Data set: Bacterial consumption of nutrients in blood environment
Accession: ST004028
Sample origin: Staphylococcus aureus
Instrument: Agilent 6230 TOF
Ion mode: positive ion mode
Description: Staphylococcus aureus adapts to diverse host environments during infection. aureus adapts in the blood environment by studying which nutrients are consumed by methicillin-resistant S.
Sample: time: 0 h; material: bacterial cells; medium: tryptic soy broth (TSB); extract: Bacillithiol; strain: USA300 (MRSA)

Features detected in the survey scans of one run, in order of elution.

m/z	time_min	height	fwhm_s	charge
362.982	18.72	7.5e3	18	-
192.118	18.72	7.2e3	11	-
345.012	18.74	7.0e3	40	-
213.107	18.75	1.8e4	34	-
248.076	18.75	1.3e4	20	-
236.092	18.75	1.0e4	12	-
205.055	18.77	1.6e4	51	-
228.088	18.79	2.9e4	57	-
196.095	18.79	1.4e4	123	-
276.216	18.79	7.6e3	41	-
171.089	18.80	2.0e4	66	-
121.555	18.80	8.4e3	32	-
266.113	18.80	8.4e3	10	-
189.058	18.80	7.6e3	8	-
253.985	18.80	7.3e3	8	-
215.116	18.82	2.4e4	52	-
285.117	18.82	1.6e4	32	-
337.053	18.82	1.2e4	16	-
327.151	18.82	9.8e3	18	-
252.992	18.82	9.4e3	7	-
352.959	18.82	8.7e3	14	-
325.161	18.82	8.0e3	38	-
216.082	18.84	9.9e3	20	-
297.030	18.84	8.0e3	23	-
235.099	18.85	1.6e4	34	-
234.106	18.85	1.4e4	9	-
273.088	18.85	1.1e4	19	-
212.103	18.85	9.7e3	7	-
291.104	18.85	9.4e3	21	-
228.084	18.87	2.7e4	17	-
200.015	18.87	2.2e4	27	-
113.050	18.87	1.1e4	107	-
323.167	18.89	8.2e3	31	-
258.171	18.89	6.9e3	34	-
322.190	18.90	2.0e4	11	-
270.116	18.90	1.5e4	90	-
277.183	18.90	7.7e3	8	-
369.065	18.90	6.9e3	104	-
158.996	18.92	1.7e4	37	-
224.103	18.92	8.9e3	33	-
126.566	18.94	7.1e3	33	-
241.091	18.95	3.5e4	94	-
68.019	18.95	7.8e3	231	-
228.088	18.97	3.1e4	12	-
76.037	18.98	1.8e4	21	-
248.076	18.98	1.4e4	7	-
199.092	18.98	1.3e4	55	-
302.972	18.98	1.1e4	95	-
323.161	18.98	7.9e3	5	-
520.341	18.98	7.7e3	112	-
293.040	18.98	7.6e3	13	-
305.114	19.00	1.0e4	29	-
319.137	19.00	7.5e3	18	-
296.157	19.02	9.5e3	28	-
254.120	19.02	8.9e3	20	-
175.038	19.02	8.8e3	14	-
276.991	19.02	8.7e3	78	-
216.080	19.03	9.9e3	6	-
142.069	19.05	1.1e4	60	-
413.228	19.05	9.7e3	15	-
322.243	19.05	9.5e3	18	-
218.149	19.05	8.4e3	24	-
399.246	19.05	7.6e3	15	-
127.069	19.07	3.2e4	13	-
297.027	19.07	8.5e3	7	-
80.046	19.08	3.1e4	33	-
291.108	19.08	9.9e3	13	-
277.180	19.08	8.6e3	5	-
288.114	19.08	8.5e3	12	-
248.084	19.10	1.4e4	7	-
219.138	19.10	9.2e3	51	-
234.106	19.12	1.4e4	12	-
279.113	19.12	1.3e4	6	-
362.980	19.12	7.8e3	10	-
236.097	19.13	1.1e4	13	-
302.968	19.15	9.1e3	11	-
175.043	19.15	8.1e3	12	-
217.044	19.17	2.4e4	230	-
248.079	19.17	1.5e4	12	-
278.214	19.17	1.3e4	12	-
147.002	19.17	8.9e3	28	-
77.508	19.17	8.4e3	306	-
200.006	19.18	2.0e4	11	-
327.152	19.18	9.7e3	21	-
209.188	19.20	8.7e3	7	-
297.032	19.22	9.2e3	50	-
175.038	19.22	8.5e3	18	-
276.077	19.23	2.3e4	365	-
150.124	19.23	1.1e4	91	-
362.979	19.23	7.6e3	29	-
213.110	19.25	1.6e4	9	-
232.102	19.25	1.6e4	23	-
219.050	19.25	1.2e4	43	-
151.126	19.25	7.6e3	19	-
145.005	19.25	6.9e3	11	-
337.055	19.27	1.2e4	48	-
240.126	19.27	1.1e4	42	-
171.088	19.28	2.0e4	57	-
314.022	19.28	1.6e4	11	-
321.027	19.28	8.5e3	65	-
316.977	19.28	7.6e3	17	-
210.100	19.32	2.3e4	156	-
132.085	19.32	2.0e4	58	-
287.094	19.32	1.1e4	11	-
158.993	19.33	1.8e4	8	-
199.126	19.33	8.7e3	8	-
276.216	19.33	7.6e3	9	-
304.264	19.33	6.9e3	152	-
170.074	19.35	1.5e4	234	-
277.107	19.35	1.3e4	30	-
178.117	19.35	1.0e4	25	-
399.244	19.35	7.9e3	7	-
172.129	19.35	7.1e3	95	-
150.570	19.35	7.1e3	61	-
329.160	19.37	1.0e4	268	-
235.103	19.38	1.5e4	9	-
328.066	19.38	7.4e3	43	-
228.084	19.40	2.7e4	10	-
280.155	19.40	1.0e4	13	-
277.174	19.40	7.6e3	23	-
127.069	19.42	3.2e4	16	-
254.116	19.42	9.3e3	6	-
295.022	19.42	7.9e3	15	-
312.019	19.43	1.2e4	58	-
252.989	19.43	8.7e3	31	-
287.089	19.45	1.1e4	10	-
212.105	19.45	9.7e3	40	-
292.140	19.45	7.1e3	14	-
246.063	19.47	2.6e4	23	-
291.105	19.47	9.5e3	30	-
399.250	19.47	8.1e3	11	-
266.113	19.47	7.3e3	19	-
323.157	19.48	9.2e3	9	-
200.006	19.50	2.1e4	8	-
246.124	19.50	1.5e4	13	-
235.163	19.50	8.3e3	13	-
258.170	19.50	6.9e3	18	-
205.058	19.52	1.6e4	8	-
281.139	19.52	1.4e4	117	-
296.157	19.52	1.1e4	45	-
189.063	19.52	8.3e3	14	-
213.106	19.53	1.8e4	15	-
312.016	19.53	1.1e4	11	-
305.122	19.53	8.4e3	8	-
293.137	19.55	2.0e4	12	-
115.081	19.55	1.3e4	32	-
288.113	19.55	7.7e3	13	-
315.030	19.57	1.2e4	272	-
80.046	19.58	3.2e4	29	-
307.126	19.58	1.3e4	71	-
236.097	19.58	1.2e4	15	-
272.104	19.58	1.2e4	81	-
175.033	19.58	8.6e3	37	-
322.189	19.60	2.1e4	19	-
76.038	19.60	1.9e4	42	-
209.185	19.60	9.0e3	16	-
302.975	19.60	9.0e3	8	-
314.024	19.62	1.6e4	28	-
413.230	19.62	1.1e4	178	-
224.105	19.62	8.3e3	23	-
196.094	19.63	1.4e4	20	-
291.109	19.63	1.0e4	21	-
178.121	19.63	9.8e3	8	-
254.121	19.63	9.7e3	12	-
109.534	19.63	7.5e3	22	-
288.108	19.65	7.7e3	13	-
253.984	19.65	7.6e3	14	-
213.109	19.67	1.7e4	9	-
121.556	19.67	7.3e3	13	-
150.570	19.67	7.1e3	85	-
325.159	19.68	8.7e3	10	-
189.059	19.68	7.9e3	18	-
295.026	19.68	7.1e3	11	-
127.069	19.70	3.1e4	6	-
170.073	19.70	1.4e4	7	-
234.107	19.70	1.3e4	8	-
298.029	19.70	7.1e3	24	-
297.156	19.73	1.3e4	114	-
277.177	19.73	8.1e3	28	-
147.004	19.75	7.5e3	36	-
132.082	19.77	1.8e4	5	-
199.086	19.77	1.2e4	7	-
302.974	19.78	8.7e3	8	-
288.113	19.78	8.0e3	16	-
266.110	19.78	7.8e3	21	-
213.106	19.80	1.7e4	10	-
235.102	19.80	1.6e4	11	-
285.118	19.80	1.5e4	20	-
321.027	19.80	8.6e3	15	-
121.555	19.80	8.5e3	16	-
189.063	19.82	7.7e3	5	-
235.164	19.83	8.8e3	7	-
199.093	19.85	1.3e4	41	-
264.114	19.85	1.0e4	63	-
362.977	19.85	8.7e3	13	-
293.039	19.85	6.9e3	25	-
266.118	19.87	7.6e3	9	-
280.264	19.87	7.2e3	337	-
170.074	19.90	1.4e4	17	-
252.990	19.90	9.1e3	87	-
